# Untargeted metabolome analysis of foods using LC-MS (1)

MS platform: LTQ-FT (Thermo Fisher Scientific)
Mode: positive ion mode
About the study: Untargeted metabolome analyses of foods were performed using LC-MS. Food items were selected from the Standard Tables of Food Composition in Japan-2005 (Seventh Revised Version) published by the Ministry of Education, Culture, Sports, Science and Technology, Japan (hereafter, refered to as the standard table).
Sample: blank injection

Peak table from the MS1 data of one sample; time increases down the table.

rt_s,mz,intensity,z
1570,690.534,3.9e3,-
1570,613.806,3.7e3,-
1570,552.429,2.3e3,-
1572,613.789,2.7e3,-
1572,287.221,2.3e3,-
1574,690.512,2.8e3,-
1576,613.799,3.6e3,-
1576,552.421,2.5e3,-
1578,789.169,2.8e3,-
1580,690.525,4.0e3,-
1584,552.438,2.6e3,-
1584,195.087,2.4e3,-
1586,789.181,2.8e3,-
1586,287.221,2.3e3,-
1599,613.781,3.5e3,-
1599,690.506,3.5e3,-
1604,789.208,2.6e3,-
1606,613.831,3.4e3,-
1606,199.988,2.8e3,-
1610,613.817,3.9e3,-
1610,690.541,3.8e3,-
1610,287.221,2.5e3,-
1614,690.562,4.3e3,-
1614,552.455,2.8e3,-
1614,424.968,2.3e3,-
1623,199.988,3.7e3,-
1623,227.983,3.5e3,-
1623,199.987,2.9e3,-
1629,613.844,4.5e3,-
1629,789.216,3.0e3,-
1629,424.976,2.6e3,-
1641,552.422,2.3e3,-
1644,690.536,3.3e3,-
1644,789.185,2.7e3,-
1645,287.221,2.3e3,-
1648,613.826,3.9e3,-
1648,789.198,2.9e3,-
1654,690.559,4.2e3,-
1654,613.834,4.0e3,-
1654,789.206,3.0e3,-
1654,552.453,2.7e3,-
1654,394.614,2.3e3,-
1654,424.964,2.3e3,-
1659,613.851,3.0e3,-
1663,424.961,2.3e3,-
1677,613.843,3.2e3,-
1677,325.210,2.6e3,-
1687,789.221,2.7e3,-
1687,552.459,2.5e3,-
1694,287.221,2.4e3,-
1702,690.578,2.4e3,-
1702,613.847,2.4e3,-
1704,690.545,4.3e3,-
1709,552.430,2.5e3,-
1713,552.448,2.5e3,-
1717,552.462,2.4e3,-
1722,613.817,4.1e3,-
1724,789.187,2.8e3,-
1726,552.447,2.9e3,-
1733,690.567,4.2e3,-
1735,789.204,3.2e3,-
1741,1381.058,2.4e3,-
1741,394.609,2.3e3,-
1752,690.556,4.3e3,-
1754,613.799,4.5e3,-
1754,552.420,2.9e3,-
1754,394.589,2.6e3,-
1754,424.943,2.4e3,-
1763,552.434,3.0e3,-
1763,424.948,2.5e3,-
1763,227.983,2.5e3,-
1765,789.181,3.3e3,-
1765,199.988,2.4e3,-
1765,325.210,2.4e3,-
1765,394.599,2.4e3,-
1770,249.206,2.9e3,1
1774,613.810,4.2e3,-
1776,552.427,2.4e3,-
1778,690.520,3.9e3,-
1778,227.983,3.4e3,-
1778,199.988,2.5e3,-
1778,195.087,2.5e3,-
1785,690.540,3.5e3,-
1789,424.956,2.6e3,-
1794,613.819,4.0e3,-
1800,613.798,2.9e3,-
1800,325.210,2.5e3,-
1802,613.815,4.4e3,-
1802,394.603,2.5e3,-
1804,287.221,2.5e3,-
1807,1381.042,2.3e3,-
1809,789.195,3.1e3,-
1811,195.087,2.7e3,-
1813,690.511,3.8e3,-
1813,613.790,3.5e3,-
1813,789.152,2.7e3,-
1822,613.822,4.1e3,-
1822,690.543,4.1e3,-
1824,249.206,2.9e3,-
1826,436.341,3.4e3,1
1829,613.805,4.2e3,-
1829,424.948,2.4e3,-
1833,690.540,3.4e3,-
1835,613.838,4.0e3,-
1835,789.211,3.1e3,-
1837,195.087,2.5e3,-
1840,394.586,2.3e3,-
1844,613.784,3.6e3,-
1846,690.506,3.7e3,-
1846,789.144,2.7e3,-
1846,552.408,2.4e3,-
1851,690.528,4.2e3,-
1851,789.171,2.9e3,-
1853,195.087,2.5e3,-
1857,789.154,3.0e3,-
1857,249.206,2.8e3,-
1861,613.776,2.9e3,-
1867,690.497,3.2e3,-
1867,287.221,2.6e3,-
1872,325.210,2.7e3,-
1872,266.232,2.3e3,-
1874,690.514,4.4e3,-
1874,552.416,2.9e3,-
1886,613.818,3.7e3,-
1886,789.191,2.6e3,-
1886,552.439,2.3e3,-
1890,1381.009,2.4e3,-
1892,690.530,4.3e3,-
1892,789.173,3.3e3,-
1892,552.428,2.9e3,-
1892,249.206,2.5e3,1
1897,690.506,3.3e3,-
1897,613.780,3.3e3,-
1899,325.210,2.3e3,-
1901,249.206,2.9e3,-
1901,789.144,2.4e3,-
1903,552.413,2.4e3,-
1907,287.221,2.3e3,-
1909,195.087,2.4e3,-
1911,690.541,4.1e3,-
1911,613.817,3.8e3,-
1913,613.830,2.6e3,-
1913,249.206,2.6e3,-
1915,613.806,3.5e3,-
1922,613.788,3.4e3,-
1922,552.412,2.4e3,-
1922,394.584,2.3e3,-
1928,613.828,2.9e3,-
1932,690.542,4.4e3,-
1932,613.817,4.3e3,-
1932,789.186,3.0e3,-
1932,552.436,3.0e3,-
1934,424.951,2.4e3,-
1940,552.415,3.1e3,-
1940,249.206,3.0e3,-
1940,394.587,2.7e3,-
1942,424.938,3.0e3,-
1942,195.087,2.3e3,-
1944,613.806,4.2e3,-
1946,690.552,4.9e3,-
1946,613.825,4.7e3,-
1946,552.444,3.1e3,-
1946,424.958,2.7e3,-
1948,198.185,2.5e3,-
1950,1380.995,2.5e3,-
1953,613.796,4.7e3,-
1953,789.159,3.7e3,-
1955,690.514,4.8e3,-
1959,227.983,3.3e3,-
1959,199.987,2.5e3,-
1963,325.210,2.5e3,-
1965,690.504,4.3e3,-
1967,199.988,3.0e3,-
1971,613.788,4.5e3,-
1971,789.148,3.4e3,-
1971,287.221,2.5e3,-
1973,613.778,3.2e3,-
1981,789.194,2.9e3,-
1983,789.173,2.9e3,-
1985,195.087,2.3e3,-
1987,394.583,2.4e3,-
1989,613.784,4.6e3,-
1989,690.504,4.5e3,-
1989,325.210,2.5e3,-
1997,690.523,4.1e3,-
1997,613.801,4.1e3,-
1997,1380.998,2.4e3,-
1999,613.814,3.3e3,-
2005,613.792,4.7e3,-
2005,690.514,4.6e3,-
2009,789.162,3.3e3,-
2009,552.416,3.0e3,-
2009,424.939,2.6e3,-
2009,394.586,2.5e3,-
2013,249.206,3.0e3,-
2015,613.817,4.0e3,-
2015,789.188,3.1e3,-
2015,552.436,2.7e3,-
2015,424.954,2.3e3,-
2018,690.533,4.5e3,-
2018,424.947,2.3e3,-
2020,287.221,2.3e3,-
2028,249.206,3.0e3,-
2030,613.785,2.7e3,-
2032,613.774,3.6e3,-
2032,789.132,2.7e3,-
2032,552.395,2.3e3,-
2039,690.519,3.3e3,-
2039,789.160,2.7e3,-
2041,394.596,2.6e3,-
2043,690.533,4.7e3,-
2043,613.809,4.5e3,-
2043,789.176,3.3e3,-
2047,552.429,2.8e3,-
2047,325.210,2.7e3,-
2047,424.948,2.5e3,-
2051,552.436,2.9e3,-
2053,613.822,4.5e3,-
2056,690.565,3.8e3,-
2056,613.840,3.5e3,-
2056,789.212,2.5e3,-
2058,249.206,2.9e3,1
2062,287.221,2.4e3,-
2064,613.829,4.2e3,-
2066,690.549,4.9e3,-
2066,789.195,3.4e3,-
2066,552.445,3.2e3,-
2066,424.960,2.7e3,-
2066,394.607,2.4e3,-
2068,1381.017,2.4e3,-
2070,613.810,4.4e3,-
2070,552.424,2.9e3,-
2072,325.210,2.6e3,-
2081,690.523,4.3e3,-
2081,613.800,4.2e3,-
2081,789.171,3.3e3,-
2086,690.544,3.7e3,-
2086,613.815,3.6e3,-
2093,690.519,4.6e3,-
2093,613.797,4.5e3,-
2093,552.413,3.2e3,-
2093,394.587,2.3e3,-
2099,613.811,4.0e3,-
2099,690.535,3.9e3,-
2101,436.341,2.7e3,-
2101,249.206,2.7e3,-
2103,690.549,4.5e3,-
2105,392.287,4.1e3,-
2105,613.836,3.9e3,-
2105,789.209,2.9e3,-
2105,552.457,2.3e3,-
2117,394.599,2.4e3,-
2120,613.785,3.5e3,-
2120,789.149,2.7e3,-
2120,249.206,2.6e3,-
2120,552.412,2.3e3,-
2123,266.232,2.3e3,-
2125,424.946,2.7e3,-
2127,690.512,3.5e3,-
2127,613.793,3.2e3,-
2131,552.423,2.9e3,-
2134,249.206,2.6e3,-
2136,552.440,3.5e3,-
2138,690.544,4.7e3,-
2138,613.819,4.6e3,-
2138,789.188,3.3e3,-
2138,424.956,2.7e3,-
2138,394.603,2.4e3,-
2144,325.210,2.6e3,-
2146,690.558,3.4e3,-
2146,249.206,2.5e3,-
2146,552.450,2.5e3,-
2146,287.221,2.3e3,-
2151,789.209,3.4e3,-
2151,394.613,2.4e3,-
2155,424.967,2.6e3,-
2157,198.185,2.6e3,-
2167,552.461,3.1e3,-
2167,394.618,2.4e3,-
2167,1381.089,2.4e3,-
2167,424.972,2.4e3,-
2169,690.572,4.9e3,-
2169,613.844,4.6e3,-
2169,789.224,3.5e3,-
2176,690.549,4.9e3,-
2176,613.825,4.7e3,-
2176,552.443,3.1e3,-
2176,394.605,2.5e3,-
2182,613.807,4.8e3,-
2184,249.206,2.9e3,1
2184,424.949,2.8e3,-
2188,613.822,4.6e3,-
2188,249.205,2.6e3,1
2188,195.088,2.3e3,-
2190,613.815,4.9e3,-
2192,789.184,3.7e3,-
2192,552.440,3.0e3,-
2196,613.804,4.8e3,-
2196,552.426,3.1e3,-
2199,394.595,2.6e3,-
2205,789.164,3.6e3,-
2205,424.944,2.9e3,-
2207,394.600,2.5e3,-
2207,424.954,2.5e3,-
2209,249.206,3.2e3,-
2212,690.538,5.0e3,-
2212,552.435,3.1e3,-
2218,249.206,3.1e3,-
2224,460.368,2.4e3,-
2228,552.440,3.0e3,-
2228,249.206,2.7e3,-
2228,424.957,2.6e3,-
2235,613.793,3.7e3,-
2235,552.416,3.0e3,-
2237,690.509,3.1e3,-
2239,690.522,4.7e3,-
2239,325.210,2.5e3,-
2246,690.555,4.9e3,-
2246,789.202,3.5e3,-
2248,613.834,3.9e3,-
2248,424.966,2.4e3,-
2250,789.181,3.6e3,-
2253,613.793,3.1e3,-
2255,613.803,3.9e3,-
2255,552.424,2.5e3,-
2257,424.953,2.5e3,-
2259,789.168,3.0e3,-
2261,690.544,4.4e3,-
2263,195.087,2.5e3,-
2265,249.206,2.9e3,1
2267,1380.997,2.5e3,-
2272,424.945,2.3e3,-
2274,690.533,5.1e3,-
2274,613.811,4.7e3,-
2278,690.514,3.1e3,-
2282,613.823,4.6e3,-
2282,789.190,3.4e3,-
2282,249.206,2.8e3,-
2282,424.956,2.6e3,-
2284,394.603,2.5e3,-
2286,424.949,2.8e3,-
2293,690.551,4.2e3,-
2293,613.837,2.8e3,-
2293,690.566,2.3e3,-
2295,436.341,2.8e3,-
2295,195.087,2.5e3,-
2297,287.221,2.4e3,-
2305,690.524,4.8e3,-
2305,552.423,3.0e3,-
2305,394.592,2.6e3,-
2305,424.945,2.6e3,-
2307,325.210,2.5e3,-
2310,690.499,4.4e3,-
2310,613.780,4.2e3,-
2310,789.139,3.5e3,-
2310,552.405,3.0e3,-
2316,266.232,2.8e3,-
2324,613.811,4.6e3,-
2324,789.190,3.4e3,-
2324,432.280,2.4e3,-
2326,552.433,3.2e3,-
2326,424.951,3.1e3,-
2328,394.596,2.9e3,-
2328,325.210,2.3e3,-
2332,613.803,5.1e3,-
2332,424.944,3.0e3,-
2332,394.590,2.9e3,-
2332,460.353,2.3e3,-
2337,249.206,3.5e3,-
2341,613.793,4.9e3,-
2341,789.162,3.8e3,-
2341,552.417,3.3e3,-
2343,690.519,5.2e3,-
2349,690.532,5.4e3,-
2349,789.174,3.6e3,-
2349,266.232,2.4e3,-
2351,325.210,2.9e3,-
2355,249.206,2.9e3,-
2358,613.818,4.7e3,-
2358,394.602,2.4e3,-
2360,198.185,2.5e3,-
2362,690.542,4.9e3,-
2362,552.438,3.2e3,-
2362,424.954,2.5e3,-
2364,789.188,3.7e3,-
2368,690.560,4.2e3,-
2368,789.210,3.1e3,-
2381,690.550,5.2e3,-
2381,394.607,2.5e3,-
2385,690.526,3.5e3,-
2385,198.185,2.5e3,-
2385,552.426,2.3e3,-
2385,195.087,2.3e3,-
2389,1381.038,2.4e3,-
2392,690.569,4.9e3,-
2392,613.841,4.7e3,-
2392,789.218,3.5e3,-
2392,552.451,2.7e3,-
2400,476.306,3.7e3,1
2400,394.600,2.7e3,-
